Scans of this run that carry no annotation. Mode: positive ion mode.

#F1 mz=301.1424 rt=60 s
301.1424 100
106.0656 8
102.0919 5
93.0579 2
91.9303 2
132.0254 1

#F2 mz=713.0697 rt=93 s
179.0411 100
177.0441 89
285.0480 84
338.0513 73
340.0483 61
287.0445 54
283.0503 42
88.0645 24
181.0375 23
336.0541 20
71.0380 18
393.0528 15
391.0542 14
289.0429 9
90.0614 9
342.0442 5
73.0348 5
232.0445 5
446.0587 4
339.0496 3

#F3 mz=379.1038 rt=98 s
59.0614 100
88.1129 46
60.0566 15

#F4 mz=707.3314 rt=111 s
403.1876 100
373.1396 23
388.1646 21
492.2152 19
524.2409 17
404.1920 15
59.0614 11
556.2686 8
555.2601 7
611.2474 6
91.9320 5
389.1675 5
194.0818 5
643.2790 4
84.0815 4
493.2153 3
525.2447 3
508.2107 3

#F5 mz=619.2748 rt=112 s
321.1318 100
59.0614 15
322.1353 11
102.0922 4

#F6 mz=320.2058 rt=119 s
320.2047 100
59.0614 5
163.0758 4
220.1342 3
305.1815 3
119.0497 3
304.1734 2
292.1737 1
180.1024 1
102.0920 1
127.0157 1
85.0655 1
183.0418 1

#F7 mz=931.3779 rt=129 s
517.1744 100
437.1949 16
518.1780 15

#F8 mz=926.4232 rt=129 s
495.1924 100
195.0424 51
119.0862 41
439.1297 28
83.0500 19
415.2130 15
496.1961 14
181.0267 11
135.0810 11
369.1841 8
313.1207 6
189.0319 6
165.0317 5
113.0003 4
107.0862 3
440.1327 3
127.0160 3
245.0950 3

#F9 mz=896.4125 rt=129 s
465.1818 100
119.0861 41
331.1314 35
433.1551 31
387.1942 22
415.2132 17
175.0161 14
117.0106 14
135.0810 14
466.1849 13
377.0919 12
83.0500 9
409.1189 9
181.0264 6
369.1846 5
107.0861 4
120.0895 4
147.0212 4
165.0317 4
275.0685 4
332.1340 4
313.1202 4

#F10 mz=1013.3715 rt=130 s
517.1745 100
549.2006 67
487.1634 38
518.1780 33
519.1887 30
550.2030 12
488.1668 5
127.0155 4
520.1964 4
91.9301 4
189.0319 3

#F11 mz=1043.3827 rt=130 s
517.1741 100
549.2004 76
518.1776 15
550.2038 11
127.0161 4

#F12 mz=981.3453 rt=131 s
517.1744 100
487.1640 48
518.1782 14
488.1685 7
519.1910 4
91.9319 4

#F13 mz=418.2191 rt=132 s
119.0861 100
120.0894 71
189.0318 21
121.0928 19
245.0943 15
301.1572 5
59.0613 4
135.0809 3
91.0550 3

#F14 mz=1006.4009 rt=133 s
495.1925 100
195.0424 52
439.1295 31
496.1983 16
83.0501 15
181.0265 13
91.9303 12
313.1215 10
369.1835 8
113.0006 4
189.0314 3

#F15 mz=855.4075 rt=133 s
437.1952 100
438.1987 32
439.2023 16
440.2035 10
91.9285 5
441.2009 4
91.9344 4
184.0745 3

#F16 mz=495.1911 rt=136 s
195.0424 100
495.1924 63
83.0500 53
439.1295 29
189.0317 21
165.0317 16
181.0265 16
113.0005 16
313.1212 8
127.0161 6
369.1820 5
55.0552 5
196.0453 4
245.0948 4
57.0709 4
440.1329 3
227.0470 3
71.0498 3

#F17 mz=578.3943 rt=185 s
184.0740 100
520.3421 23
86.0973 14
125.0004 7
521.3453 5
59.0614 4
185.0774 3

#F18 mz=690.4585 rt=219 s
259.1701 100
203.1074 18
260.1735 12
673.2847 5
59.0614 4
57.0709 4

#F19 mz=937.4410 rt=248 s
659.2889 100
301.1421 88
660.2922 20
138.9339 6
736.0901 6
490.9112 6
261.1132 6

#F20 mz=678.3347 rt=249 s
637.3070 100
581.2444 73
337.0244 56
525.1821 46
393.0872 27
83.0500 27
638.3105 24
147.1172 24
57.0709 17
582.2480 15
469.1194 12
239.0472 9
526.1850 7
91.0550 5
141.0702 4
227.0472 4
163.0158 4
338.0282 4
175.0158 4

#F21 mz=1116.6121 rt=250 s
480.3104 100
339.2909 82
91.9298 25
462.2994 17
481.3144 13
308.2965 7
340.2943 5
463.3068 4
184.0750 4
83.0865 4
319.3083 4
393.0886 3
277.7449 3
119.8700 3

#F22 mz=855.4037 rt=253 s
218.1546 100
855.4109 69
441.2035 40
487.1598 32
91.9307 25
219.1580 21
189.0320 16
323.1406 7
321.1268 5
245.0948 5
314.8306 4
74.0766 4
363.0305 4
184.0735 4
185.0696 4
138.9823 3

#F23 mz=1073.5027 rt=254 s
659.2889 100
660.2921 52
437.2016 50
363.2509 25
435.2053 19
436.2087 19
661.2955 6
438.2059 6
184.0742 5
364.2565 5
141.1273 4
878.7237 4
155.8826 4
1060.8124 4
91.9302 3
200.7739 3
129.8971 3

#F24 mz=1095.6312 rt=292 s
427.3043 100
691.3154 40
428.3089 13
692.3175 11
184.0739 10

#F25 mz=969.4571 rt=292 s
691.3158 100
692.3166 22
184.0736 11

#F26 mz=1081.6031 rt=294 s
691.3151 100
692.3201 26
184.0744 11
91.9305 5
413.2667 3

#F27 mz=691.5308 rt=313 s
691.5300 100
453.3017 4
379.2644 4
184.0740 2
59.0612 2
331.0857 2
76.9491 1
435.2903 1
200.9901 1
195.0419 1
91.9321 1
413.3090 1
201.9919 1
219.1754 1
380.2665 1
76.9253 1

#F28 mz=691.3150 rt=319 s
691.3129 100
184.0742 14
91.9341 13
453.3019 10
91.9278 9
490.2264 3
242.0094 2
361.9765 2
84.0095 2
54.9106 2

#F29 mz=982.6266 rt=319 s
259.1700 100
203.1073 19
260.1733 11
184.0741 10
219.1022 8
163.0394 5
188.0838 4

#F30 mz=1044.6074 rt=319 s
184.0742 100
250.1785 55
713.5139 33
266.1732 28
221.1754 28
659.2900 27
81.0195 25
86.0974 23
408.3098 22
125.0006 18
714.5138 16
236.1630 14
1044.6062 12
94.0272 11
362.3035 10
406.2932 8
185.0776 7
660.2921 7
206.1527 7
178.1209 6
222.1831 6
136.0739 5
164.1052 5
637.3035 3

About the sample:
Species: Homo sapiens
MS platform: Q-Exactive
Preparation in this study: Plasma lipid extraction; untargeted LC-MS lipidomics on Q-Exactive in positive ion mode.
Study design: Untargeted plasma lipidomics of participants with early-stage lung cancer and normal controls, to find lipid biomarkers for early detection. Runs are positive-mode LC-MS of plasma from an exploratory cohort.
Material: plasma
Method: positive mode LC-MS, Q-Exactive
Clinical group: early-stage lung cancer
Data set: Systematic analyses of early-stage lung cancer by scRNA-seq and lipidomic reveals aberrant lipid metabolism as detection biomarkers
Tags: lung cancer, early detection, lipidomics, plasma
